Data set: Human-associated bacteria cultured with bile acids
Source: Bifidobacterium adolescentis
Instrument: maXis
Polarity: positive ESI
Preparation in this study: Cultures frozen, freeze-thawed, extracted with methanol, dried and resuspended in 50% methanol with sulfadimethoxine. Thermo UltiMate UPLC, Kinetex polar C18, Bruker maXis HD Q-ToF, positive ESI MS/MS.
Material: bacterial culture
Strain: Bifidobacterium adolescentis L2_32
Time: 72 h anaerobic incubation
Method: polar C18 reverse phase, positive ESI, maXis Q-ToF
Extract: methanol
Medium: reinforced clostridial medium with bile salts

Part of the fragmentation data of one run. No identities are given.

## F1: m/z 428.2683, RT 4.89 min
135.117 / 2
145.101 / 3
147.118 / 3
161.132 / 2
199.151 / 4
213.168 / 3
227.141 / 2
227.180 / 2
245.154 / 5
254.203 / 2
337.252 / 4
355.263 / 100
356.268 / 29
357.270 / 4
373.272 / 5
411.220 / 4

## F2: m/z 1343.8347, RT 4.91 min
431.276 / 51
432.282 / 12
433.284 / 2
449.290 / 3
839.564 / 100
840.567 / 53
841.570 / 18
842.567 / 4

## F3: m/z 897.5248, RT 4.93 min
80.948 / 8
86.102 / 3
130.101 / 2
187.111 / 3
239.087 / 2
293.094 / 2
355.265 / 3
373.262 / 2
416.181 / 3
431.275 / 8
432.286 / 7
433.289 / 3
449.284 / 3
453.260 / 12
454.265 / 7
465.253 / 8
466.247 / 2
483.268 / 4
489.237 / 100
489.767 / 2
490.235 / 23
491.233 / 39
492.233 / 6
517.220 / 2
524.720 / 2
604.837 / 2
655.412 / 2
668.426 / 3
694.411 / 4
698.870 / 2
764.597 / 3
855.532 / 3
858.546 / 2
861.571 / 3
862.530 / 3
897.524 / 5

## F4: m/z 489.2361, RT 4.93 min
80.948 / 51
81.073 / 9
82.944 / 25
128.896 / 10
147.114 / 20
159.119 / 20
227.153 / 17
241.157 / 10
273.114 / 9
282.906 / 10
296.248 / 12
298.222 / 9
319.225 / 11
337.254 / 16
356.264 / 18
391.173 / 12
393.216 / 14
394.707 / 11
411.223 / 11
413.184 / 9
429.237 / 13
431.280 / 69
432.291 / 28
432.491 / 15
433.246 / 12
434.244 / 14
435.240 / 10
447.241 / 100
448.253 / 17
450.285 / 9
453.251 / 30
454.224 / 10
454.273 / 22
465.251 / 67
471.271 / 13
483.266 / 26

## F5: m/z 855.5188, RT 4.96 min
86.065 / 10
129.102 / 11
140.071 / 16
152.060 / 9
183.145 / 6
204.072 / 9
316.113 / 11
373.298 / 8
397.264 / 9
431.280 / 13
432.272 / 9
445.237 / 9
447.239 / 15
448.255 / 13
453.271 / 7
465.251 / 51
466.233 / 9
483.271 / 11
498.222 / 7
510.368 / 8
511.179 / 6
586.258 / 9
587.246 / 6
625.377 / 10
669.114 / 11
671.348 / 8
681.232 / 8
683.242 / 6
721.157 / 9
742.372 / 8
784.198 / 7
801.403 / 8
837.727 / 8
838.090 / 8
853.520 / 10
855.531 / 100

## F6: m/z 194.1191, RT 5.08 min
107.048 / 38
109.054 / 8
110.026 / 8
114.030 / 9
118.923 / 11
135.044 / 100
147.090 / 7
154.961 / 7
155.975 / 6
160.911 / 9
161.958 / 6
170.962 / 8
172.947 / 9
194.119 / 10

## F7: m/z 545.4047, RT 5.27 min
157.085 / 8
158.965 / 5
199.142 / 8
199.971 / 12
204.943 / 11
219.957 / 6
245.059 / 6
260.092 / 9
262.904 / 7
264.988 / 10
268.940 / 7
270.888 / 8
282.918 / 10
290.994 / 8
313.190 / 8
341.986 / 9
343.151 / 8
348.790 / 10
367.876 / 8
376.864 / 7
398.817 / 5
413.208 / 5
414.285 / 13
414.980 / 6
418.835 / 7
418.928 / 11
429.212 / 7
442.835 / 5
448.759 / 5
453.367 / 7
476.871 / 6
485.171 / 8
521.988 / 7
526.353 / 8
545.397 / 100

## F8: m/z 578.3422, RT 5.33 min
98.952 / 7
158.965 / 7
176.067 / 6
188.068 / 6
206.129 / 7
228.043 / 4
252.924 / 7
304.910 / 5
306.905 / 7
322.886 / 9
325.032 / 7
325.077 / 4
344.862 / 5
347.756 / 10
353.120 / 11
357.931 / 7
361.168 / 6
398.878 / 6
413.271 / 9
429.218 / 6
450.902 / 5
467.253 / 5
472.359 / 8
481.065 / 10
495.130 / 4
508.308 / 15
511.400 / 5
558.263 / 7
560.207 / 8
560.336 / 15
578.340 / 100

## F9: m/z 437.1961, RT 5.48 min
84.958 / 7
98.986 / 8
162.018 / 11
192.894 / 7
202.892 / 8
206.925 / 7
210.063 / 7
211.146 / 6
214.022 / 6
214.050 / 9
232.954 / 7
262.921 / 6
299.120 / 6
303.121 / 9
329.057 / 8
344.966 / 5
347.196 / 5
350.900 / 8
407.204 / 5
437.190 / 100

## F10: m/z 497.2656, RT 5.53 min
83.061 / 79
84.064 / 11
90.975 / 6
98.976 / 9
135.000 / 11
143.001 / 9
154.051 / 11
158.966 / 19
194.937 / 6
216.967 / 8
217.054 / 10
226.950 / 7
247.059 / 9
251.057 / 13
254.005 / 11
269.063 / 9
273.943 / 6
277.042 / 12
280.059 / 9
284.864 / 13
305.937 / 13
308.828 / 8
340.899 / 9
341.858 / 8
353.072 / 6
370.864 / 8
384.187 / 9
397.136 / 8
416.234 / 14
437.192 / 100
438.196 / 58
438.939 / 6
440.541 / 5
453.147 / 17
471.160 / 6
497.263 / 12

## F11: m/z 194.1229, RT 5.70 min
98.061 / 7
105.069 / 8
107.049 / 100
135.045 / 81
135.101 / 6
136.050 / 29
165.135 / 5
173.015 / 5
179.078 / 5
188.918 / 7

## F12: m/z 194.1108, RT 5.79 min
107.049 / 47
116.998 / 5
135.044 / 100
135.113 / 5
136.046 / 14
137.011 / 4
138.954 / 4
172.947 / 6

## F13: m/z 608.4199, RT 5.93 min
83.086 / 2
175.148 / 2
215.185 / 3
221.154 / 3
235.167 / 2
243.215 / 3
247.169 / 4
339.274 / 4
357.279 / 100
358.285 / 24
359.284 / 8
394.269 / 3
403.279 / 2
412.276 / 3
421.278 / 3
421.781 / 2
431.246 / 15
432.252 / 3
449.255 / 18
450.262 / 7
467.267 / 11
468.271 / 2

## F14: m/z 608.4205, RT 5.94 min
163.152 / 3
175.146 / 2
195.142 / 2
215.180 / 6
221.150 / 3
243.207 / 3
247.167 / 3
261.184 / 3
275.201 / 3
321.260 / 3
339.270 / 4
357.280 / 100
358.281 / 26
359.288 / 4
394.264 / 3
403.268 / 4
403.775 / 2
412.276 / 3
413.235 / 2
431.247 / 17
432.251 / 4
449.258 / 19
450.264 / 7
451.265 / 4
467.266 / 12
468.273 / 6
608.411 / 3

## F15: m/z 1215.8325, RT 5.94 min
431.258 / 8
437.265 / 7
823.541 / 100
824.542 / 50
825.545 / 15
826.547 / 6
827.539 / 3
829.556 / 15
830.559 / 3

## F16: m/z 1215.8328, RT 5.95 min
431.257 / 7
432.266 / 2
437.268 / 13
438.267 / 2
823.540 / 100
824.544 / 47
825.549 / 12
826.537 / 2
827.528 / 2
829.559 / 22
830.559 / 6

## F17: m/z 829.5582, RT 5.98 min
129.024 / 2
249.124 / 2
262.100 / 2
415.205 / 2
415.285 / 4
431.312 / 3
433.220 / 2
435.240 / 3
436.240 / 3
437.197 / 11
437.263 / 100
438.269 / 27
439.201 / 2
439.272 / 10
441.111 / 3
549.201 / 2
571.213 / 2
599.851 / 2
603.184 / 2
757.505 / 4
759.876 / 3
827.527 / 2
829.551 / 4

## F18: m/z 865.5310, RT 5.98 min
80.948 / 9
82.947 / 3
135.120 / 3
244.138 / 2
247.899 / 2
358.282 / 2
415.287 / 5
435.247 / 4
436.261 / 2
437.260 / 14
438.274 / 7
440.289 / 3
449.261 / 6
460.281 / 3
473.182 / 3
473.240 / 100
473.297 / 2
474.243 / 39
475.235 / 23
475.454 / 3
479.240 / 2
497.215 / 2
505.243 / 2
574.245 / 2
681.295 / 3
715.576 / 2
823.564 / 3

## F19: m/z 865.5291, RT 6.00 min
80.948 / 19
82.946 / 3
119.025 / 3
186.126 / 3
192.921 / 4
256.103 / 5
268.145 / 4
365.191 / 3
414.359 / 2
415.271 / 3
419.183 / 3
423.228 / 4
431.243 / 5
437.261 / 29
438.273 / 9
450.262 / 5
473.241 / 100
474.244 / 15
475.237 / 17
476.240 / 11
486.912 / 3
489.187 / 4
491.251 / 3
495.103 / 3
513.169 / 3
546.680 / 4
548.237 / 3
556.188 / 3
566.284 / 3
572.180 / 2
578.182 / 3
685.116 / 3
716.187 / 3
808.502 / 4
811.049 / 3
824.542 / 3

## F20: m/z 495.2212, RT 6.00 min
86.100 / 9
123.037 / 8
155.085 / 10
164.925 / 11
173.017 / 10
214.172 / 7
220.934 / 8
222.887 / 7
224.882 / 6
249.061 / 6
251.090 / 6
268.932 / 10
299.113 / 7
301.184 / 5
321.020 / 10
321.131 / 8
351.183 / 10
381.105 / 6
413.229 / 5
415.287 / 7
420.255 / 7
429.217 / 8
431.259 / 4
432.250 / 9
433.242 / 9
437.194 / 11
437.263 / 100
439.278 / 8
449.264 / 17
450.253 / 4
451.259 / 6
459.222 / 8
495.215 / 6

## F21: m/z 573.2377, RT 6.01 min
78.043 / 8
83.010 / 5
90.979 / 9
181.083 / 7
194.938 / 5
262.023 / 5
271.957 / 5
294.870 / 9
315.210 / 10
365.936 / 9
416.766 / 7
421.037 / 6
424.470 / 6
431.131 / 5
433.287 / 6
434.111 / 4
434.776 / 8
437.264 / 100
437.659 / 10
438.265 / 36
455.267 / 7
468.267 / 6
482.227 / 11
489.205 / 8
494.201 / 7
496.851 / 4
505.256 / 26
506.255 / 8
511.195 / 5
531.161 / 6
531.220 / 5
533.023 / 7
541.012 / 4
542.234 / 8
545.156 / 5
555.669 / 5

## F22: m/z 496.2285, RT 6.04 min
128.955 / 9
157.083 / 7
158.964 / 17
159.093 / 9
193.123 / 9
198.956 / 8
206.915 / 7
215.066 / 9
219.025 / 7
220.939 / 8
225.039 / 5
288.918 / 8
305.023 / 13
338.835 / 7
338.917 / 7
355.259 / 5
358.142 / 5
414.225 / 10
431.268 / 11
433.364 / 4
437.265 / 100
438.188 / 17
438.263 / 22
439.276 / 9
453.078 / 11
453.250 / 7
466.263 / 8
493.216 / 7

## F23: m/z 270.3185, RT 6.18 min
86.059 / 14
86.100 / 18
100.111 / 14
102.129 / 31
120.963 / 14
125.005 / 15
131.084 / 16
152.068 / 13
174.053 / 14
181.923 / 18
184.215 / 20
186.221 / 100
187.220 / 11
194.963 / 16
211.147 / 9
239.054 / 12
251.084 / 10

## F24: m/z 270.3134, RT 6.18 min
100.114 / 7
102.130 / 5
124.018 / 6
137.133 / 5
154.968 / 6
182.038 / 4
184.205 / 11
186.222 / 33
187.211 / 5
228.078 / 9
238.799 / 4
243.116 / 4
270.317 / 100

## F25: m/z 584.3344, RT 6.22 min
151.043 / 4
158.022 / 5
165.917 / 4
180.895 / 5
246.884 / 3
246.926 / 5
246.951 / 7
269.013 / 3
280.886 / 4
286.858 / 6
300.891 / 6
318.199 / 3
322.148 / 6
330.195 / 6
382.776 / 5
411.728 / 6
412.877 / 3
438.265 / 4
456.221 / 4
457.832 / 7
518.317 / 4
536.837 / 4
549.348 / 6
558.999 / 5
568.331 / 4
584.334 / 100

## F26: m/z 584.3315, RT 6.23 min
104.107 / 5
128.957 / 11
135.013 / 4
155.006 / 5
226.904 / 4
226.953 / 3
250.182 / 5
252.914 / 3
253.214 / 3
285.343 / 2
365.098 / 4
374.169 / 3
405.759 / 5
413.980 / 4
453.929 / 4
475.999 / 4
496.994 / 3
505.974 / 5
539.999 / 3
558.016 / 3
576.693 / 4
584.334 / 100

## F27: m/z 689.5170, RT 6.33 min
118.972 / 8
158.959 / 5
164.924 / 6
200.955 / 18
216.920 / 5
226.949 / 6
239.031 / 6
246.865 / 4
264.927 / 7
265.254 / 8
280.891 / 6
298.976 / 7
306.930 / 6
328.878 / 6
340.127 / 6
353.269 / 5
379.008 / 6
382.826 / 5
383.204 / 7
395.257 / 5
414.884 / 9
416.005 / 4
418.881 / 7
422.911 / 5
501.258 / 5
505.337 / 8
510.933 / 6
535.197 / 4
553.161 / 6
568.319 / 4
600.154 / 4
674.498 / 4
689.516 / 100

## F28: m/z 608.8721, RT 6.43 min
90.977 / 8
128.953 / 5
141.103 / 5
151.149 / 6
158.963 / 8
184.892 / 6
200.954 / 100
216.927 / 9
226.948 / 7
276.992 / 10
279.156 / 5
336.925 / 15
337.067 / 8
340.894 / 4
354.906 / 8
355.065 / 6
356.860 / 7
357.209 / 6
358.850 / 4
384.022 / 6
387.189 / 6
390.874 / 9
407.150 / 10
411.147 / 6
437.266 / 5
441.003 / 7
442.900 / 4
449.160 / 6
492.263 / 9
525.356 / 7
546.084 / 7
560.154 / 6
605.388 / 4
606.462 / 5

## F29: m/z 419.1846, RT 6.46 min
80.948 / 6
82.944 / 8
90.978 / 13
97.066 / 7
108.082 / 8
128.954 / 9
141.089 / 6
146.982 / 14
149.026 / 6
158.961 / 13
175.037 / 7
179.033 / 7
184.894 / 6
200.961 / 8
221.056 / 11
222.064 / 6
285.118 / 6
300.894 / 13
321.151 / 13
360.237 / 5
375.189 / 10
377.215 / 5
386.161 / 4
398.265 / 9
417.242 / 5
417.425 / 8
419.185 / 100

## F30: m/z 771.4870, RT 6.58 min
90.978 / 8
135.118 / 11
158.963 / 36
159.120 / 7
198.944 / 6
226.954 / 70
284.260 / 8
284.825 / 6
299.177 / 7
337.862 / 6
348.773 / 7
357.284 / 6
358.282 / 14
360.853 / 5
365.103 / 9
385.063 / 9
402.806 / 10
402.832 / 7
404.920 / 8
414.953 / 5
437.191 / 15
446.784 / 5
462.876 / 8
463.228 / 8
476.118 / 7
477.215 / 6
498.906 / 6
511.051 / 9
562.846 / 15
587.162 / 6
634.809 / 6
684.038 / 6
729.137 / 8
767.500 / 11
768.526 / 11
771.488 / 100

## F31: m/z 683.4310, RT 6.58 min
90.979 / 13
123.033 / 7
135.007 / 11
158.967 / 4
182.110 / 10
184.894 / 17
274.901 / 4
279.896 / 5
294.864 / 4
307.939 / 6
310.833 / 6
313.979 / 5
321.177 / 6
336.925 / 9
337.132 / 4
339.953 / 7
342.018 / 6
356.253 / 5
371.108 / 4
378.909 / 9
388.859 / 4
406.197 / 9
420.893 / 4
457.859 / 8
471.099 / 6
478.869 / 7
536.969 / 6
611.373 / 4
642.430 / 6
681.562 / 6
683.435 / 100

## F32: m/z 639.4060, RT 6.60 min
128.956 / 5
135.077 / 5
158.964 / 4
163.907 / 5
183.156 / 4
200.959 / 13
203.894 / 4
216.922 / 4
227.957 / 11
232.911 / 7
258.038 / 4
284.810 / 4
287.149 / 3
296.876 / 3
310.921 / 4
320.861 / 4
327.148 / 5
328.052 / 6
328.916 / 5
338.942 / 4
355.167 / 3
365.205 / 3
388.768 / 4
437.271 / 5
438.185 / 3
442.900 / 4
505.267 / 4
514.261 / 4
553.305 / 3
569.317 / 3
591.215 / 4
621.148 / 4
637.112 / 7
637.280 / 3
637.440 / 3
639.407 / 100

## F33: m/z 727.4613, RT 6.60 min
155.090 / 5
174.962 / 6
200.950 / 15
216.928 / 14
217.077 / 5
226.956 / 5
252.883 / 8
256.966 / 11
297.096 / 6
320.860 / 13
320.944 / 6
324.063 / 6
326.892 / 9
332.069 / 7
348.911 / 6
390.880 / 5
446.896 / 5
453.144 / 5
455.691 / 5
457.213 / 5
475.035 / 5
477.193 / 6
504.879 / 5
519.167 / 6
541.811 / 6
542.134 / 6
545.214 / 6
562.916 / 5
564.260 / 8
592.463 / 8
615.146 / 6
658.990 / 5
708.350 / 5
724.521 / 6
725.468 / 5
727.462 / 100

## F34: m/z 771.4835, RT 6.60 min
90.974 / 14
142.007 / 8
142.163 / 8
158.962 / 8
163.004 / 9
163.911 / 8
184.071 / 9
193.127 / 13
216.925 / 11
226.952 / 39
227.958 / 9
259.140 / 15
269.060 / 7
294.873 / 6
302.813 / 7
305.082 / 8
320.861 / 9
329.108 / 7
357.288 / 9
360.929 / 8
362.844 / 8
362.924 / 29
368.937 / 8
437.193 / 17
439.261 / 7
443.236 / 7
451.192 / 8
456.872 / 8
481.204 / 7
551.174 / 7
566.890 / 10
692.563 / 7
718.856 / 8
751.471 / 9
769.628 / 8
771.487 / 100

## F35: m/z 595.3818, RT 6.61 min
83.057 / 5
112.050 / 6
121.096 / 6
142.062 / 5
158.962 / 6
159.012 / 3
166.921 / 5
184.887 / 26
190.922 / 2
208.131 / 6
212.037 / 4
213.056 / 3
215.093 / 4
226.949 / 5
252.874 / 11
254.885 / 5
255.897 / 5
271.152 / 6
285.981 / 5
321.857 / 4
336.921 / 4
343.210 / 4
388.229 / 3
392.225 / 3
395.204 / 3
409.248 / 4
410.119 / 3
447.937 / 3
454.280 / 5
456.847 / 6
461.004 / 4
508.182 / 4
524.232 / 4
592.576 / 3
593.443 / 3
595.381 / 100

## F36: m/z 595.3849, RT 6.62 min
120.990 / 6
128.954 / 8
135.079 / 5
158.965 / 21
184.888 / 19
186.889 / 5
190.928 / 5
200.953 / 4
213.055 / 4
252.859 / 3
252.872 / 5
256.962 / 4
265.169 / 4
311.292 / 4
312.322 / 6
320.853 / 6
324.842 / 4
342.821 / 4
346.776 / 4
382.242 / 4
452.235 / 6
460.079 / 3
500.336 / 5
515.142 / 4
574.353 / 4
592.387 / 4
595.386 / 100

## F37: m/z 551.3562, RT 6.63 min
97.106 / 10
128.948 / 8
139.074 / 6
158.974 / 9
184.890 / 14
206.908 / 8
215.969 / 6
218.922 / 7
223.097 / 8
234.953 / 6
239.974 / 4
264.931 / 5
268.263 / 7
282.278 / 5
295.161 / 8
296.311 / 8
345.236 / 24
346.237 / 4
404.747 / 7
426.230 / 8
435.245 / 4
446.709 / 6
505.249 / 5
522.178 / 7
548.380 / 4
551.354 / 100

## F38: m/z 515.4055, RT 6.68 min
83.061 / 100
106.970 / 3
128.957 / 3
158.963 / 6
164.930 / 4
184.889 / 19
199.111 / 5
227.177 / 4
243.845 / 3
250.951 / 4
256.261 / 10
264.935 / 4
270.239 / 6
283.263 / 4
284.262 / 4
302.856 / 5
311.042 / 4
311.290 / 5
318.997 / 4
342.292 / 5
344.238 / 7
346.802 / 4
378.250 / 3
396.230 / 5
455.232 / 5
455.345 / 12
512.480 / 4
513.418 / 10

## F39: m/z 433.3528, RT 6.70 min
84.079 / 8
90.978 / 100
128.956 / 8
141.967 / 7
158.969 / 37
179.003 / 11
182.891 / 7
184.887 / 43
194.995 / 8
199.024 / 6
206.126 / 8
226.952 / 16
252.877 / 11
303.102 / 8
364.289 / 6
368.148 / 7
371.257 / 5
430.329 / 14

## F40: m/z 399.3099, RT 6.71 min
83.088 / 7
109.100 / 5
114.091 / 8
128.952 / 5
185.889 / 5
223.203 / 7
251.117 / 4
261.031 / 5
311.301 / 4
339.153 / 4
369.167 / 6
380.236 / 3
397.152 / 4
399.309 / 100
